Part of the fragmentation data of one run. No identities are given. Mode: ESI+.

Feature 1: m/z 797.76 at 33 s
328.76: 267
350.46: 196
420.76: 441
451.42: 419
461.02: 350
560.07: 70
577.69: 129
607.19: 62
609.02: 115
634.67: 929
694.77: 228
713.73: 330
752.99: 185
764.07: 131
765.55: 513
769.75: 196
785.78: 1000
797.74: 242

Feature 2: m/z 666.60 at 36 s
449.47: 326
549.62: 138
552.11: 142
582.91: 356
592.60: 173
593.64: 1000

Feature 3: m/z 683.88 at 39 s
266.81: 23
284.64: 46
324.92: 28
340.81: 35
354.80: 101
357.56: 35
358.48: 438
428.73: 1000
444.69: 27

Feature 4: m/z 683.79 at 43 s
284.68: 34
298.49: 30
325.12: 24
340.85: 20
354.79: 113
358.45: 431
428.74: 1000
444.70: 23

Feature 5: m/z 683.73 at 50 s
284.58: 34
340.87: 37
354.78: 122
357.69: 31
358.45: 402
428.75: 1000
444.57: 24

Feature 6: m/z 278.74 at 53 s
112.76: 24
134.88: 34
148.84: 257
166.65: 1000
246.94: 33
260.85: 79
278.96: 66

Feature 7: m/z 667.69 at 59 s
371.78: 143
520.74: 156
546.98: 418
549.09: 788
594.36: 196
621.03: 108
648.67: 489
652.73: 93
667.98: 1000

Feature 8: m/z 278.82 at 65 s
148.87: 397
166.60: 1000
204.54: 21
260.99: 41
278.90: 125

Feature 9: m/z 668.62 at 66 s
445.72: 44
614.81: 122
650.23: 67
651.68: 38
668.78: 1000

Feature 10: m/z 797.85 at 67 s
428.75: 371
429.77: 1000
446.90: 205
502.78: 251
593.37: 143
655.45: 160
693.10: 201
702.75: 438
708.48: 193
710.53: 570
724.50: 156
754.10: 404
764.66: 225
778.94: 462
783.61: 69
797.86: 558

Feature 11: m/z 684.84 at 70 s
284.77: 53
298.45: 25
341.94: 22
354.79: 159
358.40: 370
359.47: 57
428.79: 1000
429.85: 211
444.70: 42
488.90: 25
666.45: 31

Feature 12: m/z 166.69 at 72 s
106.83: 39
108.65: 26
119.89: 134
120.75: 41
122.86: 33
138.99: 45
148.81: 1000
149.44: 42
162.95: 29
166.80: 410

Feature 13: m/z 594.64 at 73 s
236.77: 113
371.14: 62
446.41: 117
516.22: 73
548.00: 23
594.98: 1000

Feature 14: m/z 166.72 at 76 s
83.85: 28
106.71: 21
119.95: 131
120.78: 26
124.66: 32
138.90: 109
148.82: 1000
149.60: 44
166.82: 311

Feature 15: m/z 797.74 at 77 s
279.78: 449
328.81: 387
404.81: 201
485.02: 211
488.79: 321
536.01: 315
559.99: 610
606.96: 686
652.69: 132
661.99: 395
665.42: 463
739.76: 243
754.03: 1000
764.93: 478
779.98: 246

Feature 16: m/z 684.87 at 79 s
238.45: 21
268.83: 21
284.60: 60
285.75: 24
298.41: 32
324.95: 25
340.67: 40
354.74: 131
356.02: 31
358.32: 191
359.28: 85
428.76: 1000
429.80: 400
444.71: 21
446.54: 28
650.69: 27
666.51: 38

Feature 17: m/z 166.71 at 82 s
83.93: 31
107.13: 46
119.83: 185
120.82: 37
124.83: 29
138.78: 72
148.83: 1000
149.80: 25
165.08: 28
166.83: 373

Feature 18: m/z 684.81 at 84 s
284.72: 33
341.97: 26
354.83: 153
355.70: 49
358.48: 156
359.52: 138
428.72: 1000
429.70: 252
444.51: 46
666.61: 30
683.03: 23

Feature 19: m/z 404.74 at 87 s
125.08: 81
126.48: 150
127.49: 42
128.77: 88
148.81: 1000
162.66: 22
166.63: 470
254.69: 57
257.84: 155
259.93: 146
260.62: 123
274.21: 61
276.64: 66
278.66: 172
288.61: 40
291.71: 37
292.62: 70
298.71: 42
346.71: 27
372.73: 129
390.01: 49
390.65: 23
404.71: 52

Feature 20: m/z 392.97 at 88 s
112.66: 43
113.48: 32
148.90: 1000
149.92: 591
150.88: 94
166.67: 410
167.70: 229
168.68: 50
260.01: 137
260.67: 143
261.42: 569
262.50: 89
278.16: 59
278.85: 506
279.71: 857
280.62: 255

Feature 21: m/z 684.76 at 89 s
268.85: 22
340.95: 22
354.78: 101
358.39: 245
359.28: 56
428.72: 1000
429.79: 144
444.81: 66

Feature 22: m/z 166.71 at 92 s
109.97: 22
110.70: 26
119.79: 105
120.99: 61
138.78: 62
147.83: 32
148.82: 1000
149.62: 35
164.71: 23
166.82: 351

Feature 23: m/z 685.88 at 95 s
284.57: 45
285.61: 28
298.34: 25
325.14: 28
344.07: 22
354.77: 115
355.78: 140
357.18: 56
358.58: 313
359.57: 167
360.38: 113
428.78: 749
429.80: 1000
430.81: 416
445.80: 35
651.78: 20
667.56: 33

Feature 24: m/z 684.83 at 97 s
284.63: 26
298.92: 21
340.77: 24
354.80: 156
358.42: 240
359.47: 79
428.04: 22
428.74: 1000
429.74: 231

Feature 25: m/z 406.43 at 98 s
125.98: 121
126.85: 194
127.74: 467
128.71: 91
130.00: 121
148.91: 787
149.99: 298
163.88: 90
164.78: 219
166.70: 815
167.61: 322
210.67: 119
234.98: 78
246.80: 115
259.64: 35
260.46: 247
261.48: 675
270.40: 74
274.36: 303
275.43: 363
276.43: 137
277.30: 248
278.47: 121
279.69: 1000
293.72: 274
294.76: 260
303.45: 57
334.15: 126
353.00: 123
361.22: 319
362.46: 86
370.38: 206
373.89: 300
388.93: 56
391.32: 331
404.45: 57

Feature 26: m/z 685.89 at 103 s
284.74: 35
300.16: 30
325.91: 23
342.63: 26
354.86: 87
355.75: 86
356.79: 78
357.79: 23
358.49: 180
359.49: 178
360.54: 133
428.80: 670
429.78: 1000
430.74: 408
444.65: 38
445.65: 27
667.57: 33

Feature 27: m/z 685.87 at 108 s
284.34: 21
298.57: 40
326.06: 24
354.85: 91
355.71: 149
356.72: 63
358.42: 291
359.47: 124
360.44: 144
373.42: 41
428.07: 23
428.76: 699
429.77: 1000
430.78: 477
444.55: 25
445.72: 59
667.45: 66
684.19: 42

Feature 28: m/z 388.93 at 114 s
148.85: 487
149.56: 21
166.56: 1000
258.60: 34
278.60: 581
371.09: 28

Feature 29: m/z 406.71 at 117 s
126.73: 217
128.14: 174
130.08: 26
142.72: 25
145.15: 21
148.82: 1000
149.76: 297
162.95: 37
163.95: 26
164.94: 431
166.64: 446
175.27: 48
182.66: 171
197.18: 51
255.97: 24
259.28: 36
260.29: 419
261.47: 277
271.50: 58
274.23: 164
275.31: 165
276.33: 121
278.01: 217
278.66: 646
279.85: 197
293.92: 42
294.78: 465
298.61: 43
332.89: 25
344.77: 32
371.07: 58
372.66: 65
373.74: 76
387.74: 149
388.82: 475

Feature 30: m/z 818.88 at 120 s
427.64: 1000
441.88: 396
489.70: 526
502.40: 664
503.19: 281
571.62: 524
579.79: 859
658.32: 294
681.50: 335
689.53: 651
714.33: 831
799.56: 358
801.70: 301

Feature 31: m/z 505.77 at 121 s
148.75: 40
220.80: 15
240.43: 72
298.28: 48
300.38: 78
327.87: 38
399.81: 115
400.79: 55
402.95: 87
414.93: 18
418.16: 125
419.32: 122
447.24: 36
460.23: 44
486.98: 125
488.76: 689
489.74: 124
505.97: 1000

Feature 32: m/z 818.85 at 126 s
243.14: 229
314.68: 93
427.15: 580
427.79: 101
448.32: 1000
526.19: 68
541.21: 348
548.35: 434
562.60: 327
761.56: 183
772.99: 126
819.13: 712

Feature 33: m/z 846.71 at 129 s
457.25: 98
473.47: 81
507.02: 47
664.09: 115
698.82: 80
709.06: 105
716.64: 99
779.59: 62
780.30: 477
800.61: 329
802.09: 205
844.08: 37
846.49: 1000

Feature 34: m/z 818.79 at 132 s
352.18: 186
587.03: 25
636.87: 26
652.86: 47
653.62: 68
705.06: 55
736.01: 442
741.03: 28
771.40: 102
789.19: 220
800.94: 422
801.83: 213
812.15: 291
818.54: 1000

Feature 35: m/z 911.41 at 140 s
298.72: 50
314.44: 81
328.84: 63
354.63: 51
406.71: 107
429.24: 129
520.87: 141
532.84: 86
539.43: 39
551.12: 432
551.93: 56
554.54: 33
567.05: 137
593.53: 35
596.88: 1000
643.08: 180
673.01: 125
729.10: 66
743.98: 121
761.14: 54
773.12: 131
794.57: 266
795.67: 268
799.02: 109
820.14: 308
836.97: 42
847.42: 65
850.42: 84
877.87: 30
892.98: 29
901.79: 36
911.37: 771

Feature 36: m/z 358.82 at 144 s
206.72: 148
282.75: 1000
300.54: 42
314.59: 37
328.89: 21
359.01: 63

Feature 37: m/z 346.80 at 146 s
117.97: 40
132.08: 103
136.74: 91
215.01: 55
221.00: 54
270.00: 30
286.79: 68
287.75: 147
289.89: 194
313.93: 422
314.63: 578
328.10: 221
328.99: 141
332.62: 96
346.92: 1000

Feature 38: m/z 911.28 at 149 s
312.54: 150
520.62: 153
550.51: 260
551.38: 104
596.88: 1000
642.95: 49
673.19: 120
867.51: 216
879.77: 43
892.27: 64
911.55: 419

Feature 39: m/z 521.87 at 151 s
335.99: 81
354.70: 135
356.75: 182
370.00: 23
372.87: 103
390.43: 112
394.79: 256
398.62: 54
426.01: 60
434.34: 215
453.55: 40
475.89: 200
503.06: 49
503.84: 42
522.13: 1000

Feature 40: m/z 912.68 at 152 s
282.60: 60
298.33: 75
521.80: 89
567.02: 109
597.97: 330
674.21: 131
828.13: 32
865.83: 258
879.91: 75
894.93: 31
912.57: 1000

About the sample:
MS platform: LCQ Advantage
Run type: medium control
Treatment: taurolithocholic acid (TLCA)
Dataset: Biofilm inhibitor taurolithocholic acid alters colony morphology, specialized metabolism, and virulence of Pseudomonas aeruginosa
